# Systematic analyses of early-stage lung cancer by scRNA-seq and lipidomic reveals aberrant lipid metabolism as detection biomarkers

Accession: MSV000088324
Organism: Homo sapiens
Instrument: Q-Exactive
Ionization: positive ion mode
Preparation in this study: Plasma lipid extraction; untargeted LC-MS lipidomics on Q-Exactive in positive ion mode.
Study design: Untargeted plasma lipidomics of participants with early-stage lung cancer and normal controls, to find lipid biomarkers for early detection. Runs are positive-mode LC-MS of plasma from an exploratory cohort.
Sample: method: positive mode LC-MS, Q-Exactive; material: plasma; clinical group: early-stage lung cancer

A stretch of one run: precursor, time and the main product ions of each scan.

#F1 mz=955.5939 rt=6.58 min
#mz,I(rel) %
71.0736,2
86.0973,21
125.0003,14
184.0740,100
185.0779,6
219.1747,8
259.1704,2
301.1781,4
369.2052,8
443.2398,4
473.2513,3
677.4056,5
678.4094,2
703.4227,3
955.5955,95

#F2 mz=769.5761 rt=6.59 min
#mz,I(rel) %
59.0613,3
69.0707,1
91.9311,2
104.9932,1
163.0157,1
182.9304,1
184.0747,2
329.2433,23
329.2797,1
330.2482,3
343.2590,2
428.2819,1
429.2776,18
462.3247,2
463.3221,11
485.3048,1
503.3174,4
746.6389,1
769.5769,100

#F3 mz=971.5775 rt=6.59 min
#mz,I(rel) %
71.0736,2
86.0973,21
104.1080,3
125.0003,12
184.0739,100
185.0776,7
897.5154,4
971.5651,22

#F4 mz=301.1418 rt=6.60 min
#mz,I(rel) %
69.9666,3
70.9278,3
79.8785,3
82.9174,3
91.9308,31
93.0578,5
98.9382,3
102.0920,13
106.0659,27
162.8744,4
164.9207,15
168.0458,4
187.8564,3
232.9063,4
240.1186,4
255.1145,4
283.1754,4
291.2881,3
301.1433,100

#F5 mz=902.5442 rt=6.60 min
#mz,I(rel) %
86.0973,21
125.0003,11
184.0739,100
185.0776,3
902.5424,9

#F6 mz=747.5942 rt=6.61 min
#mz,I(rel) %
59.0612,4
73.9744,2
83.0668,3
91.9335,9
102.9568,2
123.9663,2
140.1864,2
184.0738,4
192.9666,2
216.9391,2
375.1846,2
481.3294,3
747.5950,100

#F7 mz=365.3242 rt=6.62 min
#mz,I(rel) %
63.0425,1
81.0529,3
88.1129,1
91.9293,4
99.0636,13
291.2878,2
338.9330,1
365.3246,100

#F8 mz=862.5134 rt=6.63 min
#mz,I(rel) %
60.0817,3
86.0972,17
91.9307,2
125.0004,10
184.0738,100
185.0774,3
862.5150,14

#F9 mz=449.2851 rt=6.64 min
#mz,I(rel) %
57.0707,3
59.0613,25
71.0864,5
85.1017,3
90.9774,71
95.0861,2
149.0236,20
150.0272,11
167.0339,3
381.2983,100
382.3020,19
413.3305,3

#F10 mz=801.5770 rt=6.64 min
#mz,I(rel) %
175.0452,2
184.0735,3
323.2258,30
324.2304,4
341.2369,100
342.2409,11
359.2473,32
360.2520,4
397.2631,7
415.2734,8
443.2682,39
444.2730,6
663.5209,3
681.5328,2
755.5709,5

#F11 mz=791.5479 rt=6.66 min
#mz,I(rel) %
56.9656,3
86.0973,3
91.9302,3
125.0002,2
131.0018,2
149.0131,3
184.0740,21
323.2260,26
324.2282,3
341.2370,100
342.2403,12
359.2475,28
360.2517,4
397.2633,8
415.2733,14
433.2393,8
489.3103,2
663.5235,8
664.5278,3
681.5363,8
682.5392,2
755.5726,10
756.5706,4
791.5494,2

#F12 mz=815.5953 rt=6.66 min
#mz,I(rel) %
86.0971,5
91.9324,6
184.0740,7
190.9451,6
323.2250,25
324.2301,2
341.2373,100
342.2400,11
359.2476,29
360.2492,2
397.2646,6
415.2740,4
457.2847,58
458.2892,8
631.4913,8
632.4940,10
755.5721,4

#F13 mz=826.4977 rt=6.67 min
#mz,I(rel) %
63.9155,3
86.0973,5
88.9980,20
91.9301,16
125.0005,5
131.9102,4
132.0448,4
149.0390,4
184.0738,53
329.2439,86
330.2462,8
432.1920,30
450.2003,5
753.4592,5
766.4045,4
826.5011,100

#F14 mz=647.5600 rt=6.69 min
#mz,I(rel) %
80.9485,9
91.9312,21
95.0862,4
184.0727,6
292.8893,4
341.2382,5
647.5576,100

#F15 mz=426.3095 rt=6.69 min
#mz,I(rel) %
57.0708,4
71.0862,5
81.0529,4
85.1018,2
91.9280,4
91.9340,3
99.0634,12
101.0603,4
161.0297,2
365.3246,100
366.3282,46
367.3317,5
376.3201,3
384.3081,7
390.3351,40
391.3382,9
426.3106,13

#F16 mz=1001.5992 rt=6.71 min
#mz,I(rel) %
184.0740,6
203.1072,3
259.1698,14
260.1734,3
381.2985,3
643.2939,100
644.2972,20

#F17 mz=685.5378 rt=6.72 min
#mz,I(rel) %
73.0477,2
91.0582,3
327.2277,28
328.2307,4
643.2940,54
644.2973,100
645.2999,21

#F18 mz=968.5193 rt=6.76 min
#mz,I(rel) %
86.0972,22
91.9288,2
125.0003,12
184.0739,100
185.0775,5
198.0896,2
259.1700,5
260.1730,4
932.5436,4
968.5225,11

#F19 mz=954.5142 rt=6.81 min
#mz,I(rel) %
86.0972,24
91.9277,2
91.9339,3
125.0003,12
184.0739,100
185.0774,6
954.5134,18

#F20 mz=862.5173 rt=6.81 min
#mz,I(rel) %
60.0817,4
86.0972,23
125.0002,8
184.0739,100
643.4952,10
862.5272,17

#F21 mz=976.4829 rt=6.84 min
#mz,I(rel) %
71.0738,3
86.0972,29
91.9322,3
105.9605,2
125.0004,10
146.9823,4
184.0738,100
185.0775,9
632.6526,3
683.4821,5
685.5012,15
880.9141,3
940.5172,4
976.4892,29

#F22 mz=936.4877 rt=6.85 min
#mz,I(rel) %
86.0972,25
91.9283,2
91.9334,2
125.0002,13
184.0740,100
185.0778,3
936.4919,23

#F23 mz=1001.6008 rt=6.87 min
#mz,I(rel) %
86.0973,16
91.9303,7
125.0002,6
184.0739,50
381.2982,3
643.2933,100
644.2930,20

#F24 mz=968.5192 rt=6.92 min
#mz,I(rel) %
86.0973,21
91.9277,2
91.9337,4
125.0003,12
184.0740,100
185.0772,5
259.1701,2
932.5389,2
968.5256,10

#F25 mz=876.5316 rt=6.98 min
#mz,I(rel) %
86.0972,20
91.9298,16
105.1192,2
125.0003,9
184.0737,100
185.0772,3
722.3843,2
876.5237,10

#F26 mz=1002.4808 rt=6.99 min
#mz,I(rel) %
86.0973,32
91.9298,4
125.0002,17
126.8360,3
184.0740,100
185.0760,4
195.2362,3
198.0890,4
274.0395,3
345.8320,3
427.3517,3
1002.4715,29

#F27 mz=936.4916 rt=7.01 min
#mz,I(rel) %
71.0739,2
86.0972,25
91.9297,6
125.0005,11
184.0739,100
185.0771,6
936.4943,23

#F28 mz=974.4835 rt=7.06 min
#mz,I(rel) %
86.0973,21
91.9312,5
125.0003,11
184.0739,100
185.0775,3
974.4724,12

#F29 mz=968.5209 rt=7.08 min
#mz,I(rel) %
86.0972,19
91.9323,6
125.0003,12
184.0739,100
185.0774,7
932.5435,2
968.5196,9

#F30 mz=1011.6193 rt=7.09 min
#mz,I(rel) %
71.0738,3
86.0971,14
91.9310,6
97.0539,2
125.0004,5
184.0738,45
219.1750,36
245.9962,3
287.9139,3
356.6939,3
382.9412,3
547.2789,3
898.3707,3
1011.6201,100
